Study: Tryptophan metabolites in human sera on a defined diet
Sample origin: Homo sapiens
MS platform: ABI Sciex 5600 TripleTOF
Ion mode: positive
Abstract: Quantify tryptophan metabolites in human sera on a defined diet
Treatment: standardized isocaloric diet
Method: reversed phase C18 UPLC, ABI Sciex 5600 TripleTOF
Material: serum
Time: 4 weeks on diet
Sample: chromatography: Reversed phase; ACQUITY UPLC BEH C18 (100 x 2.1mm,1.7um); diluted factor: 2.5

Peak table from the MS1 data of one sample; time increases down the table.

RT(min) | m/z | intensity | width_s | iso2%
1.27 | 159.093 | 2.0e3 | 9 | -
1.31 | 132.115 | 5.8e3 | 16 | -
1.31 | 86.103 | 5.7e3 | 16 | -
1.50 | 201.109 | 4.9e3 | 9 | -
1.50 | 218.138 | 3.2e3 | 11 | -
1.50 | 240.123 | 2.2e3 | 11 | 4
1.50 | 231.110 | 2.0e3 | 18 | -
1.50 | 159.093 | 1.4e3 | 11 | -
1.61 | 294.190 | 1.3e3 | 16 | -
1.73 | 86.067 | 4.1e3 | 11 | -
1.84 | 54.012 | 9.9e3 | 62 | -
1.84 | 128.082 | 3.0e3 | 9 | -
1.84 | 155.097 | 2.5e3 | 9 | -
1.84 | 109.085 | 1.6e3 | 9 | -
2.03 | 192.087 | 1.3e3 | 14 | -
2.23 | 120.092 | 7.0e4 | 7 | 1
2.23 | 166.103 | 6.2e4 | 7 | 1
2.23 | 103.063 | 6.6e3 | 7 | -
2.23 | 149.075 | 3.2e3 | 7 | -
2.23 | 131.062 | 2.7e3 | 7 | -
2.23 | 107.058 | 1.5e3 | 14 | -
2.61 | 158.978 | 3.0e3 | 21 | -
2.61 | 130.979 | 2.5e3 | 23 | -
2.61 | 352.356 | 2.1e3 | 12 | -
2.61 | 112.966 | 1.8e3 | 23 | -
2.72 | 100.084 | 4.4e4 | 7 | -
2.72 | 122.069 | 2.0e3 | 7 | -
2.72 | 328.179 | 2.0e3 | 7 | -
2.72 | 310.166 | 1.6e3 | 7 | -
2.88 | 204.031 | 1.5e3 | 7 | -
3.07 | 188.090 | 9.2e4 | 9 | -
3.07 | 146.075 | 6.7e3 | 9 | -
3.07 | 130.098 | 1.4e3 | 9 | -
3.18 | 281.147 | 2.1e3 | 7 | -
3.22 | 176.093 | 2.4e3 | 7 | -
3.30 | 246.199 | 2.1e3 | 7 | -
3.38 | 352.357 | 7.3e3 | 9 | 5
3.45 | 169.115 | 1.9e3 | 7 | -
3.45 | 142.100 | 1.4e3 | 9 | -
3.53 | 181.092 | 4.6e3 | 14 | -
3.61 | 472.746 | 2.9e3 | 7 | -
3.61 | 499.707 | 1.8e3 | 7 | -
3.64 | 272.167 | 2.1e3 | 7 | -
3.68 | 100.084 | 4.1e3 | 9 | -
3.72 | 453.306 | 8.3e3 | 7 | -
3.76 | 239.178 | 2.0e3 | 11 | -
3.76 | 284.241 | 1.4e3 | 11 | -
3.76 | 188.114 | 1.4e3 | 9 | -
3.84 | 114.101 | 8.2e3 | 7 | -
3.84 | 199.119 | 1.6e3 | 9 | -
3.95 | 247.173 | 6.5e3 | 7 | -
3.95 | 188.091 | 3.8e3 | 9 | -
4.10 | 169.104 | 2.0e3 | 7 | -
4.10 | 227.115 | 1.6e3 | 7 | -
4.10 | 151.091 | 1.4e3 | 9 | -
4.10 | 123.092 | 1.4e3 | 9 | -
4.14 | 173.099 | 1.8e3 | 9 | -
4.33 | 139.089 | 1.5e3 | 11 | -
4.45 | 195.108 | 8.0e4 | 9 | -
4.45 | 197.147 | 1.5e3 | 16 | -
4.72 | 279.204 | 8.8e3 | 7 | -
4.72 | 280.207 | 3.7e3 | 7 | -
4.72 | 120.092 | 1.3e3 | 9 | -
4.72 | 117.946 | 1.3e3 | 133 | -
4.79 | 217.132 | 3.2e3 | 7 | -
4.79 | 257.130 | 1.5e3 | 7 | -
4.79 | 158.133 | 1.3e3 | 9 | -
5.10 | 227.116 | 2.3e3 | 9 | -
5.10 | 187.117 | 2.3e3 | 9 | -
5.14 | 120.092 | 7.9e3 | 7 | -
5.14 | 114.101 | 2.0e3 | 9 | -
5.14 | 166.104 | 1.7e3 | 9 | -
5.18 | 195.103 | 4.8e3 | 9 | -
5.25 | 187.117 | 1.4e3 | 11 | -
5.41 | 209.102 | 4.4e3 | 7 | -
5.41 | 123.092 | 1.6e3 | 11 | -
5.41 | 169.104 | 1.5e3 | 11 | -
5.56 | 227.154 | 4.9e3 | 18 | -
5.56 | 285.165 | 3.3e3 | 18 | -
5.56 | 316.098 | 2.2e3 | 9 | -
5.56 | 245.167 | 1.7e3 | 14 | -
5.60 | 170.135 | 2.1e4 | 7 | -
5.60 | 210.134 | 1.1e4 | 9 | -
5.60 | 142.136 | 4.3e3 | 9 | -
5.60 | 153.107 | 3.8e3 | 9 | -
5.60 | 135.094 | 2.2e3 | 9 | -
5.68 | 211.168 | 1.4e3 | 16 | -
5.98 | 211.167 | 3.7e3 | 7 | -
5.98 | 120.092 | 2.6e3 | 7 | -
5.98 | 166.103 | 1.3e3 | 7 | -
6.06 | 194.137 | 5.0e3 | 9 | -
6.10 | 155.122 | 5.5e3 | 11 | -
6.10 | 109.111 | 3.7e3 | 9 | -
6.10 | 273.213 | 2.7e3 | 7 | -
6.14 | 199.166 | 2.7e4 | 7 | -
6.14 | 172.151 | 1.4e4 | 7 | -
6.17 | 201.134 | 4.4e3 | 9 | -
6.17 | 241.133 | 4.1e3 | 12 | -
6.17 | 202.138 | 1.4e3 | 14 | -
6.25 | 286.236 | 1.4e3 | 7 | -
6.40 | 130.077 | 1.5e3 | 9 | -
6.44 | 197.139 | 1.6e3 | 16 | -
6.56 | 241.133 | 2.7e3 | 9 | -
6.56 | 201.135 | 1.4e3 | 12 | -
6.75 | 153.039 | 1.8e3 | 9 | -
6.75 | 173.099 | 1.4e3 | 11 | -
6.86 | 184.154 | 4.8e3 | 9 | -
7.44 | 171.120 | 8.4e3 | 9 | -
7.44 | 125.108 | 6.3e3 | 9 | -
7.44 | 211.118 | 5.8e3 | 9 | -
7.44 | 273.203 | 3.1e3 | 9 | -
7.44 | 97.109 | 2.6e3 | 12 | -
7.44 | 169.104 | 2.3e3 | 7 | -
7.52 | 255.150 | 2.7e4 | 9 | -
7.52 | 215.152 | 2.2e4 | 14 | -
7.52 | 233.165 | 5.6e3 | 9 | -
7.52 | 186.169 | 3.8e3 | 16 | -
7.52 | 327.117 | 3.6e3 | 9 | -
7.52 | 129.067 | 3.6e3 | 9 | -
7.52 | 196.155 | 2.6e3 | 7 | -
7.52 | 197.139 | 1.7e3 | 9 | -
7.52 | 101.068 | 1.6e3 | 9 | -
7.55 | 310.240 | 1.5e3 | 9 | -
7.63 | 208.154 | 3.2e3 | 9 | -
7.63 | 301.155 | 1.5e3 | 9 | -
7.63 | 169.140 | 1.4e3 | 14 | -
7.67 | 273.202 | 6.3e4 | 7 | -
7.67 | 313.200 | 5.1e4 | 9 | -
7.67 | 317.229 | 1.3e4 | 9 | -
7.67 | 344.135 | 1.3e4 | 7 | -
7.67 | 169.103 | 2.5e3 | 11 | -
7.98 | 333.186 | 1.2e4 | 7 | -
8.01 | 367.187 | 9.7e3 | 9 | -
8.05 | 96.969 | 3.7e3 | 18 | -
8.09 | 158.978 | 3.7e3 | 18 | -
8.32 | 299.176 | 1.7e3 | 16 | -
8.32 | 139.125 | 1.4e3 | 7 | -
8.44 | 333.186 | 8.4e3 | 9 | -
8.44 | 334.190 | 3.9e3 | 7 | -
8.55 | 367.188 | 6.4e3 | 7 | -
8.55 | 341.136 | 1.7e3 | 14 | -
8.66 | 229.170 | 6.5e4 | 9 | 5
8.66 | 269.168 | 4.7e4 | 9 | 5
8.66 | 247.184 | 9.8e3 | 9 | -
8.66 | 171.120 | 7.8e3 | 9 | -
8.66 | 300.103 | 7.5e3 | 9 | -
8.66 | 125.108 | 3.1e3 | 9 | -
8.66 | 211.157 | 2.5e3 | 14 | -
8.66 | 303.111 | 1.7e3 | 11 | -
8.66 | 228.451 | 1.5e3 | 14 | -
8.70 | 234.174 | 3.4e3 | 11 | -
8.70 | 212.189 | 2.9e3 | 9 | -
8.70 | 195.159 | 1.5e3 | 11 | -
8.74 | 249.187 | 2.0e4 | 9 | -
8.74 | 200.187 | 8.2e3 | 11 | -
8.74 | 183.158 | 1.3e3 | 9 | -
8.82 | 229.169 | 1.0e5 | 7 | -
8.82 | 269.168 | 8.7e4 | 7 | -
8.82 | 300.103 | 1.3e4 | 7 | -
8.82 | 171.120 | 7.8e3 | 9 | -
8.82 | 247.184 | 7.0e3 | 7 | -
8.82 | 125.108 | 3.7e3 | 7 | -
8.82 | 341.135 | 1.6e3 | 7 | -
8.82 | 291.154 | 1.3e3 | 9 | -
8.97 | 292.224 | 2.7e3 | 9 | -
9.05 | 222.172 | 8.3e3 | 12 | -
9.05 | 200.187 | 7.0e3 | 12 | -
9.05 | 183.158 | 2.7e3 | 12 | -
9.35 | 212.188 | 2.1e4 | 7 | -
9.35 | 252.186 | 9.8e3 | 7 | -
9.35 | 230.201 | 6.1e3 | 7 | -
9.35 | 194.175 | 3.0e3 | 7 | -
9.35 | 295.187 | 2.4e3 | 9 | -
9.43 | 223.120 | 1.2e4 | 7 | -
9.43 | 201.135 | 4.0e3 | 11 | -
9.43 | 209.141 | 2.1e3 | 7 | -
9.66 | 283.186 | 1.9e4 | 7 | -
9.66 | 243.187 | 1.5e4 | 7 | -
9.66 | 314.120 | 2.1e3 | 7 | -
9.66 | 157.102 | 1.9e3 | 7 | -
9.74 | 327.218 | 9.5e3 | 7 | -
9.74 | 287.220 | 6.8e3 | 7 | -
9.78 | 347.274 | 5.5e3 | 7 | -
9.78 | 325.289 | 4.9e3 | 9 | -
9.81 | 212.044 | 5.9e3 | 9 | -
9.89 | 243.187 | 1.7e4 | 9 | -
9.89 | 283.186 | 1.2e4 | 9 | -
9.89 | 327.218 | 1.2e4 | 7 | -
9.89 | 287.220 | 8.2e3 | 7 | -
9.89 | 314.120 | 2.7e3 | 14 | -
9.97 | 241.219 | 4.1e4 | 9 | -
9.97 | 214.205 | 6.3e3 | 9 | -
9.97 | 285.252 | 4.6e3 | 9 | -
9.97 | 224.191 | 4.1e3 | 7 | -
9.97 | 225.136 | 3.2e3 | 9 | -
10.01 | 185.137 | 2.1e3 | 14 | -
10.39 | 237.138 | 6.0e3 | 9 | -
10.39 | 215.152 | 3.5e3 | 9 | -
10.39 | 315.173 | 3.1e3 | 7 | -
10.43 | 236.190 | 1.4e4 | 12 | 2
